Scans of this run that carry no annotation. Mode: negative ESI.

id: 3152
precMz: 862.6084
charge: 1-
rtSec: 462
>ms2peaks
(217.156 100)
(213.013 42)

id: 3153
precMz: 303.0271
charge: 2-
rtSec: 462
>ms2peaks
(282.982 39)
(262.993 19)
(257.021 100)
(217.153 33)
(216.989 33)
(105.714 11)
(72.432 11)
(72.291 13)
(71.216 11)
(60.705 17)

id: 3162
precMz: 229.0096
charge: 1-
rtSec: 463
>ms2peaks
(229.009 100)
(215.094 1)

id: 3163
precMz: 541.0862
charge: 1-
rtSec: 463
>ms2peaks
(497.096 100)
(494.880 10)
(239.112 9)
(225.230 9)
(213.014 71)

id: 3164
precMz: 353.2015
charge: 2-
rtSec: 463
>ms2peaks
(353.200 100)
(332.990 6)
(312.990 6)
(302.198 5)
(266.986 10)
(216.479 14)
(164.943 5)
(96.959 36)
(60.745 6)
(59.955 5)

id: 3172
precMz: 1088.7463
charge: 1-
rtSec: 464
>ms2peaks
(1088.758 100)
(932.646 23)
(893.622 63)
(737.523 23)
(508.345 22)
(395.164 22)
(197.128 73)
(186.124 24)
(155.082 42)
(143.117 31)

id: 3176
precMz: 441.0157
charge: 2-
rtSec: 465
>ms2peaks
(441.017 100)
(357.995 7)
(215.668 45)
(161.445 7)
(96.959 9)
(87.223 6)
(82.955 7)
(60.816 15)

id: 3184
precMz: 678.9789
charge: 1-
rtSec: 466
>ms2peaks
(664.065 12)
(541.126 13)
(404.897 11)
(314.988 16)
(284.695 13)
(166.992 100)

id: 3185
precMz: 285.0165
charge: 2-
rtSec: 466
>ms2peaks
(264.988 31)
(257.022 100)
(244.983 12)
(216.989 20)
(173.410 7)
(125.856 6)
(104.118 6)
(73.908 6)
(73.788 6)
(60.990 18)

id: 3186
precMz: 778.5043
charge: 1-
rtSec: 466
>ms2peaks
(349.485 50)
(269.210 45)
(201.477 49)
(190.706 49)
(157.545 46)
(157.530 43)
(72.099 44)
(64.418 43)
(60.987 100)

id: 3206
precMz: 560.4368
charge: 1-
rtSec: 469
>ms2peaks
(560.435 100)
(214.993 84)
(212.203 11)
(210.185 11)
(65.917 11)
(60.924 23)

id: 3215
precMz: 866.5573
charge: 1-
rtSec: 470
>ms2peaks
(534.929 45)
(176.981 34)
(162.218 37)
(100.235 40)
(78.455 39)
(60.991 100)

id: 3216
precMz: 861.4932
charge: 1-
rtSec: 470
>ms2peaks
(600.347 40)
(228.044 42)
(213.013 70)
(162.198 40)
(60.991 100)

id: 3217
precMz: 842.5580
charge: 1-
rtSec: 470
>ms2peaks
(753.771 100)
(319.229 89)
(315.195 84)
(190.881 81)
(71.007 76)

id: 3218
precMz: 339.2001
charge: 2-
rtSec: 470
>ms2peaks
(339.200 100)
(334.801 3)
(318.982 7)
(298.997 3)
(290.986 4)
(278.987 4)
(216.644 8)
(183.011 9)
(162.552 3)
(60.735 4)

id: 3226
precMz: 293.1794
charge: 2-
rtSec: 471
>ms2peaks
(293.179 100)
(272.994 3)
(252.990 4)
(244.983 2)
(242.986 2)
(217.898 2)
(193.159 4)
(96.959 57)
(92.995 2)
(60.674 2)

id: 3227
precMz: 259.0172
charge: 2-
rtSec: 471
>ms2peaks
(259.017 100)
(239.014 7)
(217.950 2)
(214.018 1)
(213.014 27)
(211.017 2)
(192.989 3)
(190.991 2)
(163.017 2)
(143.010 10)

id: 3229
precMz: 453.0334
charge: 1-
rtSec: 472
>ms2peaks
(453.035 100)
(301.054 9)
(213.014 50)
(143.011 20)
(71.969 8)

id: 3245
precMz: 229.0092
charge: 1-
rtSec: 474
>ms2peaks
(229.009 100)

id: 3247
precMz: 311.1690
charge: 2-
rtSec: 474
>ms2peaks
(311.169 100)
(304.059 1)
(290.983 7)
(250.993 2)
(240.990 2)
(229.457 1)
(184.020 1)
(183.012 10)
(93.902 1)
(60.992 3)

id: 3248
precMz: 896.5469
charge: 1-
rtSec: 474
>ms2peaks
(860.735 13)
(538.307 13)
(215.085 100)
(104.069 11)

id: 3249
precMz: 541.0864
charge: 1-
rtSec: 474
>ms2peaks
(497.095 100)
(215.088 44)
(215.061 26)
(213.014 80)
(195.023 11)
(60.904 14)

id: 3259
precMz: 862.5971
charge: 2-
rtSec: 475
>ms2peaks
(629.054 14)
(616.044 15)
(435.022 15)
(367.016 18)
(302.193 15)
(215.301 100)
(173.668 14)
(148.202 16)
(142.878 17)

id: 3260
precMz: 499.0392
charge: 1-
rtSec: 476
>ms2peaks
(453.034 100)
(398.988 18)
(323.703 18)
(217.172 21)
(217.148 45)
(213.013 30)
(114.002 15)

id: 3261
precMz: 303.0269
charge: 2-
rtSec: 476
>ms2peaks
(282.983 48)
(262.993 28)
(257.022 100)
(217.160 30)
(217.137 28)
(216.989 53)
(174.203 15)
(60.708 18)
(58.841 13)
(51.904 13)

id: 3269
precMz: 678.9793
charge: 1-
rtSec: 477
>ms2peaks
(678.982 14)
(516.287 9)
(371.295 9)
(331.679 9)
(314.986 22)
(283.158 9)
(253.057 9)
(166.992 100)
(150.106 10)
(60.990 17)

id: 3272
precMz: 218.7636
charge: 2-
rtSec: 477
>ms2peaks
(215.678 100)
(199.000 81)
(198.981 98)
(190.991 41)
(178.993 62)
(170.987 66)
(154.992 22)
(132.989 27)
(60.819 39)
(59.132 21)

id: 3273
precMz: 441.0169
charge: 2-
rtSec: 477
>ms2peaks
(441.017 100)
(323.609 6)
(296.117 6)
(281.246 7)
(215.669 38)
(96.959 9)
(77.769 6)
(75.947 6)
(60.816 12)
(55.614 6)

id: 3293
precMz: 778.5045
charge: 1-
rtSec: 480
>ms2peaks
(713.372 60)
(690.462 43)
(255.234 66)
(61.000 100)

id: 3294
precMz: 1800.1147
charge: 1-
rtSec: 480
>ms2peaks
(713.623 100)
(713.500 95)
(388.100 71)
(275.321 70)
(182.677 68)

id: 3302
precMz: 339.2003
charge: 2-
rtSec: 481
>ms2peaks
(339.200 100)
(318.982 7)
(298.992 6)
(290.985 4)
(278.987 4)
(183.012 10)
(139.402 3)
(130.991 2)
(99.537 2)
(60.992 4)

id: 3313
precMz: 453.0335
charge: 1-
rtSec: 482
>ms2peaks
(453.035 100)
(328.080 7)
(302.194 15)
(232.240 7)
(213.014 39)
(157.800 7)
(143.010 21)
(60.990 17)

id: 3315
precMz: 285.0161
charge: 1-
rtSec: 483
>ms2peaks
(264.987 32)
(257.021 100)
(244.984 22)
(216.989 21)

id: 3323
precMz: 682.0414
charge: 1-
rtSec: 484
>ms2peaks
(621.316 46)
(453.033 100)
(446.218 44)
(316.016 41)
(213.015 48)
(60.989 71)

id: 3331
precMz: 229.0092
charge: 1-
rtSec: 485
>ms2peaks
(229.009 100)

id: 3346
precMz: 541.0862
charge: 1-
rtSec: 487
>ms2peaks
(497.095 100)
(438.338 10)
(336.922 10)
(257.005 11)
(214.837 55)
(214.811 26)
(213.014 79)
(60.987 17)
(60.983 11)

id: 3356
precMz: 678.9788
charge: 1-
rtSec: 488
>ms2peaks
(678.980 11)
(400.196 9)
(314.986 12)
(302.236 15)
(214.954 75)
(166.992 100)
(60.942 19)

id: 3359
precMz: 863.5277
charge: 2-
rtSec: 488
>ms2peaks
(704.143 70)
(309.277 51)
(287.034 42)
(241.298 42)
(213.014 60)
(138.175 44)
(92.134 42)
(85.227 45)
(85.132 40)
(60.989 100)

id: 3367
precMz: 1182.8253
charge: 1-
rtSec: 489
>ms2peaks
(1080.385 94)
(730.416 99)
(530.428 92)
(423.504 100)

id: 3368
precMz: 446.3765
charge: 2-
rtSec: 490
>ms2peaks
(446.377 100)
(339.984 5)
(302.192 8)
(233.928 4)
(220.077 4)
(163.076 31)
(98.648 5)
(69.151 4)
(65.151 5)
(60.992 11)

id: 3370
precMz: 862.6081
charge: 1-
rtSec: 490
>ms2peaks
(773.616 54)
(362.072 46)
(213.013 100)
(81.065 34)

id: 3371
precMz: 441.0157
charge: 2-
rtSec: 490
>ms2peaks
(441.016 100)
(345.743 6)
(215.665 39)
(141.090 7)
(103.079 6)
(96.959 9)
(69.818 6)
(60.819 10)
(60.816 7)

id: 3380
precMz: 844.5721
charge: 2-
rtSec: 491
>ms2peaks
(852.112 20)
(424.565 16)
(333.811 16)
(332.992 16)
(303.230 22)
(302.236 31)
(255.234 19)
(215.289 100)
(196.250 15)

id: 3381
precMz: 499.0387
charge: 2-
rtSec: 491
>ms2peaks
(478.129 15)
(453.033 100)
(230.745 14)
(213.015 22)
(156.902 15)
(123.978 14)
(123.343 16)
(111.704 15)
(101.341 17)
(60.992 31)

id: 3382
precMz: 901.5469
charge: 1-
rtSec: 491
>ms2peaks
(702.957 57)
(476.729 62)
(302.238 100)
(138.001 56)
(116.844 52)

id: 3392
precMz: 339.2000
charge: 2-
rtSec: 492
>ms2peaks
(348.166 3)
(339.201 100)
(321.637 3)
(318.982 7)
(298.994 4)
(290.988 3)
(278.984 5)
(197.919 3)
(183.012 10)
(60.992 5)

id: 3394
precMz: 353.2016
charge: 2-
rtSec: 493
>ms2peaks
(353.201 100)
(332.980 6)
(302.190 10)
(287.774 5)
(266.986 9)
(154.398 5)
(102.011 5)
(96.959 36)
(60.993 8)
(60.990 5)

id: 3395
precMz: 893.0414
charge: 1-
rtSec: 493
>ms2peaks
(188.629 100)
(176.120 93)
(158.720 96)
(102.222 83)
(92.567 86)
(86.246 84)
(82.044 87)
(66.574 97)
(65.265 96)
(63.500 85)

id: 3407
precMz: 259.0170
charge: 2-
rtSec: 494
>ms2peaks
(259.017 100)
(239.015 6)
(231.026 2)
(218.988 3)
(217.903 3)
(213.014 27)
(211.015 3)
(192.989 2)
(163.017 3)
(143.010 10)

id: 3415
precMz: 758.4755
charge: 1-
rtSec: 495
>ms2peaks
(449.179 96)
(253.217 100)
(190.945 98)
(141.939 78)

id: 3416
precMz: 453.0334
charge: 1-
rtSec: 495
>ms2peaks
(453.035 100)
(302.910 8)
(258.306 8)
(239.009 9)
(217.961 15)
(217.939 16)
(213.015 42)
(143.011 20)

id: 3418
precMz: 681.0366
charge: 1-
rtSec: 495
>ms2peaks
(490.114 45)
(489.745 42)
(344.664 39)
(338.053 37)
(302.234 77)
(276.729 40)
(168.157 43)
(60.992 100)

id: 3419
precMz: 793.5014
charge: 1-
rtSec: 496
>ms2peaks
(255.233 56)
(88.960 41)
(88.913 43)
(77.105 33)
(60.989 100)
(59.060 47)

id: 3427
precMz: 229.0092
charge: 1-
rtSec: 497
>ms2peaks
(229.009 100)

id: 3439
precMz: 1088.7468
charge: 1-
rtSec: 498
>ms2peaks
(814.145 28)
(605.775 31)
(504.986 24)
(458.720 33)
(302.237 56)
(256.203 29)
(197.129 100)
(186.125 43)
(155.082 40)
(143.118 40)

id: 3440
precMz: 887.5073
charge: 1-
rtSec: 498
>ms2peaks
(327.235 30)
(319.271 23)
(281.249 100)
(261.825 23)
(85.969 24)

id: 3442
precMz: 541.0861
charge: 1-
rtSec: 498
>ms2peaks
(497.097 100)
(213.015 81)
(195.023 10)
(186.092 10)
(109.051 9)
(60.993 21)
(60.932 9)

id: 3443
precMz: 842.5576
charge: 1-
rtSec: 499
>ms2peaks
(299.224 49)
(221.980 58)
(193.167 47)
(67.016 50)
(60.988 100)

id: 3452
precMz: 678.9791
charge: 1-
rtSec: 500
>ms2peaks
(678.975 18)
(342.027 10)
(314.987 25)
(230.980 8)
(166.992 100)
(133.150 8)
(118.097 7)
(110.953 9)
(95.011 8)
(60.991 17)

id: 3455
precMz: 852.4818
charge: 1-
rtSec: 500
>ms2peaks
(663.792 82)
(327.233 68)
(277.218 93)
(159.058 66)
(60.988 100)

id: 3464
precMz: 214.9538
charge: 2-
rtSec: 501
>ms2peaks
(227.107 12)
(195.005 20)
(194.987 100)
(166.992 45)
(128.995 30)
(125.872 23)
(116.994 12)
(113.496 11)
(72.056 10)
(60.991 18)

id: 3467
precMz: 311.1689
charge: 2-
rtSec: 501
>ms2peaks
(311.169 100)
(290.984 8)
(250.994 2)
(217.018 6)
(184.020 2)
(183.011 11)
(156.675 1)
(104.116 1)
(98.955 2)
(60.715 2)

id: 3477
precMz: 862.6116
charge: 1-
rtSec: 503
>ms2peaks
(503.027 60)
(428.373 57)
(378.417 54)
(213.014 100)
(212.220 56)
(137.933 53)
(130.953 60)
(96.028 51)

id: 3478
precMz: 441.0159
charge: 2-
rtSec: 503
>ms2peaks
(441.017 100)
(400.984 6)
(380.981 8)
(376.147 6)
(361.859 6)
(217.426 14)
(140.646 5)
(96.959 7)
(64.203 6)
(60.696 9)

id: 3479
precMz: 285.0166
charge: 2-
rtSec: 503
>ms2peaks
(264.988 38)
(257.022 100)
(247.338 7)
(244.982 12)
(224.997 12)
(217.440 14)
(217.416 19)
(216.989 22)
(178.992 12)
(123.816 7)

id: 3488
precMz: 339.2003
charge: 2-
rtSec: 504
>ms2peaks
(339.200 100)
(318.983 9)
(290.988 5)
(278.987 7)
(183.012 11)
(64.036 3)
(62.075 3)
(61.680 3)
(60.992 6)
(56.463 3)

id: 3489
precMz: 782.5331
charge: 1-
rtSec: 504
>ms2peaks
(733.132 55)
(200.146 50)
(153.941 44)
(135.136 47)
(108.979 50)
(60.991 100)

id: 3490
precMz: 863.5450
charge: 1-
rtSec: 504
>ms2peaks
(422.193 52)
(314.182 43)
(246.114 43)
(213.014 89)
(199.774 49)
(143.139 45)
(81.096 41)
(60.992 100)

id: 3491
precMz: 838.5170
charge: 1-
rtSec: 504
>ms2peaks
(489.847 49)
(303.232 63)
(302.234 72)
(60.990 100)

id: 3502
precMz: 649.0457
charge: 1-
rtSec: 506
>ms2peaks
(649.043 100)
(645.587 15)
(435.019 18)
(325.020 15)

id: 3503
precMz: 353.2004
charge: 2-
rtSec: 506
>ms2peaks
(353.201 100)
(332.985 7)
(312.993 7)
(266.987 12)
(235.962 5)
(216.487 25)
(143.486 5)
(99.694 5)
(96.959 42)
(60.747 11)

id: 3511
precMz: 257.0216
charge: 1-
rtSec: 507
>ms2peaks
(257.025 100)
(236.997 17)
(228.990 16)
(228.962 9)
(221.842 8)
(216.990 33)
(213.014 77)
(209.002 8)
(60.993 9)
(60.990 8)

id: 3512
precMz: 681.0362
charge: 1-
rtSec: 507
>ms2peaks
(681.028 59)
(532.622 59)
(302.002 57)
(213.015 53)
(113.845 52)
(84.024 60)
(73.948 53)
(60.993 100)

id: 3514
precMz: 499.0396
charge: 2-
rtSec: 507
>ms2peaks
(453.032 78)
(302.190 19)
(286.371 16)
(215.585 100)
(137.211 15)
(60.831 37)
(57.550 14)
(56.453 14)

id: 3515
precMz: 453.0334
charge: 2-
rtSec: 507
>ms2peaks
(465.836 10)
(453.035 100)
(389.317 12)
(349.461 10)
(215.591 29)
(215.564 44)
(213.014 52)
(182.490 12)
(143.011 28)
(60.829 20)

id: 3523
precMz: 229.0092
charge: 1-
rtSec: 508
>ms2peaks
(229.009 100)

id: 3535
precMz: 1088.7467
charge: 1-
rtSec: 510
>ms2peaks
(864.929 31)
(827.246 28)
(533.289 31)
(263.315 34)
(256.203 35)
(197.129 100)
(186.125 49)
(155.082 42)
(144.101 40)
(143.118 43)

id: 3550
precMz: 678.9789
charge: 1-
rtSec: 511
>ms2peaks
(356.271 10)
(314.986 13)
(302.188 16)
(184.032 9)
(166.992 100)
(60.995 13)
(60.992 12)

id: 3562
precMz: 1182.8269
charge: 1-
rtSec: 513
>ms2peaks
(1031.719 96)
(913.065 88)
(750.694 90)
(386.829 96)
(155.082 100)

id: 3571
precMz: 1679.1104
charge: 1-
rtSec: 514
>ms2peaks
(1131.802 14)
(849.939 19)
(776.832 14)
(335.314 13)
(304.235 23)
(303.233 79)
(280.234 15)
(279.233 100)
(277.216 39)

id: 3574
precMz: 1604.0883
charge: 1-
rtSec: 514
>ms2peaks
(764.522 12)
(712.600 10)
(366.900 8)
(337.409 8)
(313.463 8)
(302.190 25)
(283.943 8)
(279.233 100)
(277.217 24)
(116.821 7)

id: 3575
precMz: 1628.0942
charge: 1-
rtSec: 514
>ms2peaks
(1227.573 14)
(1168.261 13)
(764.523 17)
(617.890 11)
(327.234 32)
(283.243 15)
(279.233 100)
(277.218 39)
(253.218 35)
(179.877 13)

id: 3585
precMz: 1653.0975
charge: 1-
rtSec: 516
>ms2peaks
(1451.535 24)
(788.536 31)
(703.716 21)
(602.230 20)
(327.233 51)
(253.217 100)
(242.660 21)
(160.395 19)
(122.012 19)
(113.752 20)

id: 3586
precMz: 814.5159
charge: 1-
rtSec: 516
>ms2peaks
(489.267 38)
(456.914 37)
(408.092 37)
(313.943 41)
(279.234 100)
(277.216 39)
(253.217 52)
(188.096 40)
(60.994 79)

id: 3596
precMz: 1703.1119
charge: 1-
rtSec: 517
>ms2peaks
(839.577 50)
(837.958 52)
(565.356 48)
(327.232 70)
(303.233 78)
(218.845 100)
(218.825 84)
(146.617 52)
(128.349 43)

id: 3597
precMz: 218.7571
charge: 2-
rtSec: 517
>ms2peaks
(199.000 100)
(198.982 81)
(190.992 30)
(178.992 78)
(170.987 59)
(154.992 34)
(132.991 36)
(122.409 19)
(61.001 29)
(60.999 21)

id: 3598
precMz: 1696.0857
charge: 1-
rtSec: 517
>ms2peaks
(826.557 86)
(723.475 100)
(449.188 78)
(207.079 84)
(193.411 91)
(133.279 73)
(131.072 73)

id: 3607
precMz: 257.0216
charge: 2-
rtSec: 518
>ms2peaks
(257.025 100)
(236.995 14)
(228.989 16)
(216.990 23)
(215.083 53)
(213.014 96)
(209.004 9)
(188.995 8)
(60.911 9)
(60.908 8)

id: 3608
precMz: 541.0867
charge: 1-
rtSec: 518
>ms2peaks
(497.095 100)
(290.109 9)
(239.286 9)
(236.267 8)
(213.015 77)
(195.023 9)
(60.995 18)
(59.963 9)

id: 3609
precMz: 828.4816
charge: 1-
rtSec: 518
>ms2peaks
(781.386 46)
(516.398 39)
(374.230 54)
(303.234 100)
(277.216 52)
(202.254 37)
(103.998 47)
(71.937 41)
(60.993 79)

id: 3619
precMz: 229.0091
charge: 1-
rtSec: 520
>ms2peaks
(229.009 100)

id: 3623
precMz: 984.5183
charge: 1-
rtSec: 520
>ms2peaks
(905.206 36)
(849.644 40)
(703.714 51)
(614.666 39)
(388.758 31)
(302.238 73)
(297.344 36)
(168.987 32)
(112.985 100)

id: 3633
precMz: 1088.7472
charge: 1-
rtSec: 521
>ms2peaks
(899.470 46)
(703.635 55)
(674.172 44)
(197.129 100)
(186.124 57)
(155.082 72)
(143.118 59)

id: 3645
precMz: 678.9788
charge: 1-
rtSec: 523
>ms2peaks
(678.977 13)
(314.985 16)
(302.239 15)
(166.992 100)
(113.859 8)
(60.993 17)
(58.018 6)

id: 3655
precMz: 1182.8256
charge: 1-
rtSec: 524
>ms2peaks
(1087.396 91)
(986.743 96)
(723.346 81)
(450.882 82)
(357.075 87)
(345.144 82)
(160.050 77)
(116.953 100)

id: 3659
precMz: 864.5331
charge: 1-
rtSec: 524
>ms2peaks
(450.956 36)
(332.972 36)
(213.013 54)
(172.075 35)
(151.866 38)
(118.018 37)
(95.044 36)
(60.991 100)

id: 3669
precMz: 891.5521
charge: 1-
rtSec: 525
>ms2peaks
(712.420 100)
(712.286 97)
(669.779 66)
(643.340 74)
(273.282 73)
(206.167 64)
(168.155 67)

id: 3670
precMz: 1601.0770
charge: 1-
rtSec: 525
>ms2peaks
(1433.279 14)
(835.833 14)
(470.939 13)
(302.236 28)
(281.249 97)
(279.232 100)
(202.736 12)
(171.758 10)
(137.501 12)

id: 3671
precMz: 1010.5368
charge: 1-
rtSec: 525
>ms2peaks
(532.523 26)
(404.006 29)
(352.057 26)
(260.748 25)
(224.255 24)
(112.984 100)

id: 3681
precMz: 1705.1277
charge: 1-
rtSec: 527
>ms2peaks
(815.542 18)
(814.541 15)
(328.237 14)
(327.233 56)
(303.232 20)
(302.237 19)
(283.242 21)
(280.236 22)
(279.233 100)
(168.042 10)

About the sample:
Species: Mus musculus
Mass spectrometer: Thermo Q Exactive HF-X Orbitrap
Preparation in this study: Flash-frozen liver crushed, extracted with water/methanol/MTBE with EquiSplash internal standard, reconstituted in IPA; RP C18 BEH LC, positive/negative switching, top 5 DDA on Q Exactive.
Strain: C57BL/6J
Method: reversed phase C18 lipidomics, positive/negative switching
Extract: water/methanol/MTBE liquid-liquid partition
Genotype: wild type
Material: liver
Study: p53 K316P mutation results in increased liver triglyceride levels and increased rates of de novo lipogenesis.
